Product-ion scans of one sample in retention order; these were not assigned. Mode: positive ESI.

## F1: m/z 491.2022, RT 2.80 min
Vs (60-100%):
160.0427
S (25-60%):
491.2015
M (5-25%):
114.0374, 144.0658, 162.0762, 176.0703, 217.0636, 289.1399, 307.1498, 482.1967
W (0-5%):
187.1079, 335.1064, 411.6848

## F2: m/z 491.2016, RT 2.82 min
Vs (60-100%):
160.0428
S (25-60%):
491.2004
M (5-25%):
114.0371, 144.0658, 162.0763, 176.0707, 217.0644, 271.1297, 289.1393, 307.1508, 335.1060, 411.6837, 482.1960
W (0-5%):
187.1082

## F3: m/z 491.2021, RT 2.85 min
Vs (60-100%):
160.0428
S (25-60%):
491.2008
M (5-25%):
114.0371, 144.0655, 162.0762, 176.0703, 217.0641, 220.0431, 271.1289, 289.1393, 307.1499, 335.1064, 411.6832
W (0-5%):
187.1070, 325.1624, 482.1958

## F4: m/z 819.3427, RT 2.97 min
Vs (60-100%):
163.1080, 819.3434
S (25-60%):
160.0430, 162.0764, 176.0712, 289.1399
M (5-25%):
144.0656, 193.0974, 217.0652, 307.1524, 335.1061
W (0-5%):
96.0451

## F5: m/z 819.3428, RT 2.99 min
Vs (60-100%):
163.1079, 819.3426
S (25-60%):
160.0432, 176.0707
M (5-25%):
144.0660, 193.0975, 217.0642, 289.1397, 307.1497, 335.1065
W (0-5%):
97.0287

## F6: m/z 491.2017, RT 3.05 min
Vs (60-100%):
160.0428
S (25-60%):
491.2016
M (5-25%):
114.0375, 144.0654, 162.0764, 176.0704, 217.0648, 220.0434, 289.1400, 411.6835
W (0-5%):
335.1069, 482.1946

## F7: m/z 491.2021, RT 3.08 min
Vs (60-100%):
160.0426
S (25-60%):
491.2012
M (5-25%):
114.0371, 144.0656, 162.0759, 176.0704, 217.0644, 271.1288, 289.1393, 307.1512, 335.1058, 411.6834, 482.1931

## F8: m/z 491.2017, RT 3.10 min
Vs (60-100%):
160.0427
S (25-60%):
491.2014
M (5-25%):
114.0373, 144.0663, 162.0761, 176.0705, 217.0645, 271.1301, 289.1391, 307.1499, 335.1059, 411.6837, 482.1953
W (0-5%):
193.0976

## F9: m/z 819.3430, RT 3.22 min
Vs (60-100%):
163.1079, 819.3419
S (25-60%):
160.0425, 162.0764, 176.0710
M (5-25%):
144.0652, 193.0970, 217.0637, 289.1399, 307.1512, 335.1064
W (0-5%):
114.0372

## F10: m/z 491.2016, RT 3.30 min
Vs (60-100%):
160.0426
S (25-60%):
491.2007
M (5-25%):
114.0371, 144.0657, 162.0757, 176.0706, 217.0641, 289.1394, 307.1500, 335.1067, 411.6845
W (0-5%):
482.1954

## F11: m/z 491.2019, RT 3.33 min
Vs (60-100%):
160.0428
S (25-60%):
491.2005
M (5-25%):
114.0370, 144.0654, 162.0764, 176.0702, 217.0646, 289.1392, 307.1505, 335.1060, 411.6835, 482.1958

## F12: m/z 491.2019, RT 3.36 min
Vs (60-100%):
160.0425
S (25-60%):
491.2010
M (5-25%):
114.0372, 144.0654, 162.0763, 176.0703, 217.0646, 289.1400, 307.1501, 411.6851, 482.1962
W (0-5%):
335.1075

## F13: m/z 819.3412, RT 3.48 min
Vs (60-100%):
163.1079, 819.3411
S (25-60%):
160.0426, 176.0704
M (5-25%):
144.0663, 193.0982, 217.0643, 289.1410, 307.1516, 335.1047, 377.1454

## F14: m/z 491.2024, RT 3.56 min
Vs (60-100%):
160.0427
S (25-60%):
491.1999
M (5-25%):
114.0369, 144.0656, 162.0762, 176.0707, 217.0640, 289.1392, 335.1061
W (0-5%):
411.6815

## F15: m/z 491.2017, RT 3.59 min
Vs (60-100%):
160.0426
S (25-60%):
491.2014
M (5-25%):
114.0375, 144.0652, 162.0759, 176.0705, 217.0637, 289.1390, 335.1056, 482.1948

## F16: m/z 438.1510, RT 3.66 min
Vs (60-100%):
159.0918
M (5-25%):
106.9982, 160.0947, 438.1514
W (0-5%):
180.0156

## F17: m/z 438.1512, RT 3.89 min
Vs (60-100%):
159.0917
M (5-25%):
106.9981, 257.1317, 438.1512

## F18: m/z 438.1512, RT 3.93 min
Vs (60-100%):
159.0918
M (5-25%):
106.9984, 438.1513
W (0-5%):
213.1389

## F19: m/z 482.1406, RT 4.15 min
Vs (60-100%):
203.0814
S (25-60%):
106.9982, 180.0144, 185.0711
M (5-25%):
73.0104, 160.0430, 482.1403

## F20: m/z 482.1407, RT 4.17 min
Vs (60-100%):
203.0814
S (25-60%):
106.9982, 185.0708
M (5-25%):
73.0106, 160.0428, 482.1409

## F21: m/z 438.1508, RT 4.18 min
Vs (60-100%):
159.0915
M (5-25%):
106.9982, 160.0946, 213.1386, 438.1509

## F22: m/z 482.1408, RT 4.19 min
Vs (60-100%):
106.9981, 203.0814
S (25-60%):
185.0709
M (5-25%):
73.0102, 180.0146, 482.1404
W (0-5%):
160.0428

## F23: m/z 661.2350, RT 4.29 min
Vs (60-100%):
309.1266
S (25-60%):
174.0582
M (5-25%):
128.0527, 177.1021, 263.1214, 353.1161
W (0-5%):
335.1059

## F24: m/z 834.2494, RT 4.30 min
Vs (60-100%):
203.0814, 482.1414
S (25-60%):
106.9981, 180.0148

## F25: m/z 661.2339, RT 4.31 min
Vs (60-100%):
309.1268
S (25-60%):
174.0583
M (5-25%):
128.0531, 177.1025, 263.1204, 353.1162

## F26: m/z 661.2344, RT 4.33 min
Vs (60-100%):
309.1268
S (25-60%):
174.0584
M (5-25%):
128.0531, 136.0761, 160.0428, 177.1019, 263.1214, 353.1169

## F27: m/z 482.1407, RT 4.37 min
Vs (60-100%):
106.9983, 203.0818
S (25-60%):
185.0712
M (5-25%):
73.0102, 482.1414
W (0-5%):
108.9948

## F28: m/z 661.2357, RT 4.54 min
Vs (60-100%):
309.1265
S (25-60%):
174.0583
M (5-25%):
128.0526, 160.0427, 177.1020, 263.1211, 353.1162
W (0-5%):
136.0757

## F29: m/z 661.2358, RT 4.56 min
Vs (60-100%):
309.1266
S (25-60%):
174.0581
M (5-25%):
128.0527, 160.0425, 177.1023, 263.1214, 353.1163
W (0-5%):
136.0756

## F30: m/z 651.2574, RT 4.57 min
Vs (60-100%):
160.0427, 353.1165
S (25-60%):
174.0582, 309.1270
M (5-25%):
128.0523, 177.1024, 263.1218

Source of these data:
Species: Mus musculus
MS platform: impact II
Preparation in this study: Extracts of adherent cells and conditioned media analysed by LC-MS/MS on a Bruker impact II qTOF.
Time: 24 h post exposure
Strain: RAW264.7
Treatment: exposed to B. thailandensis
Dose: MOI 200
Material: conditioned medium
Dataset: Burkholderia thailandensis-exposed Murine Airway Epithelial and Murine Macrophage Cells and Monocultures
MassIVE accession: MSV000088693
